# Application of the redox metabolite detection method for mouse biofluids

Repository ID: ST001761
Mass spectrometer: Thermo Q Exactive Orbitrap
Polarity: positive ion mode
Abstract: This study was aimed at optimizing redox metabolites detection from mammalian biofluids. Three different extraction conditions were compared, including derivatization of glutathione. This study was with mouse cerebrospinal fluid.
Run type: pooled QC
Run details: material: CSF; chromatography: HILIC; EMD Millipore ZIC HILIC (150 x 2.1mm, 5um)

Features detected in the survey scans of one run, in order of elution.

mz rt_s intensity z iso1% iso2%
209.003 621 7.4e4 - - -
210.007 621 3.2e4 - - -
175.083 621 2.9e4 - - -
141.139 621 2.8e4 - - -
142.086 621 2.2e4 - - -
230.139 621 1.7e4 - - -
213.048 623 5.4e4 - - -
228.018 623 4.3e4 - - -
448.290 623 4.1e4 - - -
235.092 623 3.8e4 - - -
408.272 623 3.2e4 - - -
415.211 623 3.1e4 - - -
304.299 623 2.7e4 - - -
444.331 623 2.6e4 - - -
180.087 623 2.4e4 - - -
350.326 623 2.3e4 - - -
241.031 623 2.3e4 - - -
241.154 623 2.2e4 - - -
123.080 623 2.0e4 - - -
145.170 623 1.9e4 - - -
468.389 623 1.8e4 - - -
308.279 623 1.8e4 - - -
390.064 625 6.3e4 - - -
248.042 625 2.6e4 - - -
125.038 625 2.0e4 - - -
196.980 627 9.0e4 - - -
350.071 627 6.3e4 - - -
299.121 627 4.0e4 - - -
278.012 627 3.2e4 - - -
178.123 627 2.2e4 - - -
250.000 627 2.2e4 - - -
458.973 627 2.1e4 - - -
759.220 627 2.0e4 - - -
436.991 629 5.7e4 - - -
293.989 629 3.4e4 - - -
214.180 629 2.8e4 - - -
101.071 629 2.2e4 - - -
175.112 629 2.2e4 - - -
369.428 629 2.1e4 - - -
180.110 629 2.0e4 - - -
185.117 629 1.9e4 - - -
268.190 629 1.8e4 - - -
115.123 629 1.7e4 - - -
244.964 632 5.0e4 - - -
332.060 632 3.3e4 - - -
293.084 632 3.1e4 - - -
248.124 632 2.9e4 - - -
332.999 632 2.9e4 - - -
109.101 632 1.9e4 - - -
550.217 632 1.7e4 - - -
156.102 632 1.6e4 - - -
164.008 634 3.7e4 - - -
157.122 634 3.2e4 - - -
368.082 634 3.1e4 - - -
202.922 634 2.8e4 - - -
125.038 634 2.8e4 - - -
612.181 634 2.6e4 - - -
329.061 634 2.5e4 - - -
686.199 634 2.2e4 - - -
422.975 634 2.1e4 - - -
448.349 634 1.8e4 - - -
142.026 636 5.2e4 - - -
144.927 636 3.5e4 - - -
391.035 636 3.4e4 - - -
162.929 636 3.3e4 - - -
100.024 636 3.0e4 - - -
124.041 636 2.8e4 - - -
120.089 636 2.6e4 - - -
183.101 636 2.5e4 - - -
261.120 636 2.4e4 - - -
482.404 636 2.2e4 - - -
169.086 636 2.0e4 - - -
244.190 636 1.9e4 - - -
169.133 636 1.8e4 - - -
151.075 636 1.8e4 - - -
188.129 636 1.8e4 - - -
137.096 636 1.8e4 - - -
128.034 636 1.8e4 - - -
136.950 638 2.8e4 - - -
185.153 638 2.3e4 - - -
243.965 638 2.2e4 - - -
190.050 638 2.1e4 - - -
760.218 638 1.9e4 - - -
121.086 638 1.7e4 - - -
369.053 640 7.6e4 - - -
164.930 640 4.3e4 - - -
180.044 640 2.5e4 - - -
109.101 640 2.4e4 - - -
217.107 640 2.1e4 - - -
240.142 640 2.0e4 - - -
122.006 640 1.9e4 - - -
191.128 640 1.6e4 - - -
372.951 642 5.0e4 - - -
98.984 642 3.8e4 - - -
335.073 642 3.5e4 - - -
415.211 642 2.6e4 - - -
464.143 642 2.6e4 - - -
125.038 642 2.5e4 - - -
189.148 642 2.5e4 - - -
327.252 642 2.3e4 - - -
154.086 642 2.2e4 - - -
203.007 642 2.1e4 - - -
218.984 642 2.1e4 - - -
308.950 642 2.0e4 - - -
136.062 642 1.9e4 - - -
158.117 642 1.7e4 - - -
185.092 645 3.9e4 - - -
127.075 645 3.3e4 - - -
139.075 645 2.6e4 - - -
186.185 645 2.6e4 - - -
241.154 645 2.5e4 - - -
177.039 647 5.2e4 - - -
367.098 647 5.1e4 - - -
436.932 647 3.2e4 - - -
166.097 647 2.5e4 - - -
138.091 647 2.4e4 - - -
252.123 647 1.9e4 - - -
136.076 647 1.9e4 - - -
337.087 647 1.8e4 - - -
233.113 649 8.3e4 - - -
253.996 649 7.5e4 - - -
598.000 649 5.6e4 - - -
257.044 649 5.4e4 - - -
193.002 649 3.0e4 - - -
268.103 649 2.7e4 - - -
573.491 649 2.6e4 - - -
215.164 649 1.9e4 - - -
182.024 649 1.7e4 - - -
247.226 649 1.7e4 - - -
79.021 649 1.6e4 - - -
504.980 651 9.4e4 - - -
461.001 651 9.0e4 - - -
498.961 651 5.3e4 - - -
574.957 651 5.1e4 - - -
691.005 651 4.5e4 - - -
165.051 651 4.5e4 - - -
174.992 651 4.3e4 - - -
596.938 651 3.9e4 - - -
580.959 651 3.7e4 - - -
558.978 651 3.7e4 - - -
173.154 651 3.1e4 - - -
602.955 651 2.9e4 - - -
101.071 651 2.8e4 - - -
190.034 651 2.7e4 - - -
193.122 651 2.5e4 - - -
159.065 651 2.2e4 - - -
190.050 651 2.2e4 - - -
251.046 651 2.1e4 - - -
164.136 651 2.0e4 - - -
84.044 651 1.9e4 - - -
465.376 651 1.9e4 - - -
350.957 651 1.6e4 - - -
216.018 653 9.6e4 - - -
728.965 653 7.2e4 - - -
712.999 653 6.6e4 - - -
469.000 653 5.5e4 - - -
685.001 653 5.4e4 - - -
280.104 653 4.0e4 - - -
125.096 653 3.5e4 - - -
329.029 653 3.3e4 - - -
415.042 653 2.9e4 - - -
144.102 653 2.4e4 - - -
415.211 653 2.4e4 - - -
685.201 653 2.4e4 - - -
148.025 653 2.3e4 - - -
439.020 653 2.3e4 - - -
234.028 653 2.2e4 - - -
409.046 653 2.0e4 - - -
203.184 653 1.9e4 - - -
162.998 656 8.5e4 - - -
383.013 656 8.2e4 - - -
387.064 656 8.1e4 - - -
414.005 656 6.8e4 - - -
448.119 656 6.7e4 - - -
200.040 656 6.1e4 - - -
254.087 656 5.6e4 - - -
226.055 656 5.3e4 - - -
734.981 656 4.6e4 - - -
576.409 656 4.5e4 - - -
620.435 656 3.9e4 - - -
241.067 656 3.7e4 - - -
395.999 656 3.6e4 - - -
293.097 656 3.6e4 - - -
334.984 656 3.1e4 - - -
482.405 656 3.0e4 - - -
156.138 656 3.0e4 - - -
312.167 656 3.0e4 - - -
107.070 656 2.9e4 - - -
116.053 656 2.9e4 - - -
490.982 656 2.7e4 - - -
394.352 656 2.6e4 - - -
304.299 656 2.6e4 - - -
437.345 656 2.4e4 - - -
444.331 656 2.3e4 - - -
552.974 656 2.2e4 - - -
424.363 656 2.2e4 - - -
118.086 656 2.2e4 - - -
334.076 656 2.1e4 - - -
142.086 656 1.9e4 - - -
124.024 656 1.7e4 - - -
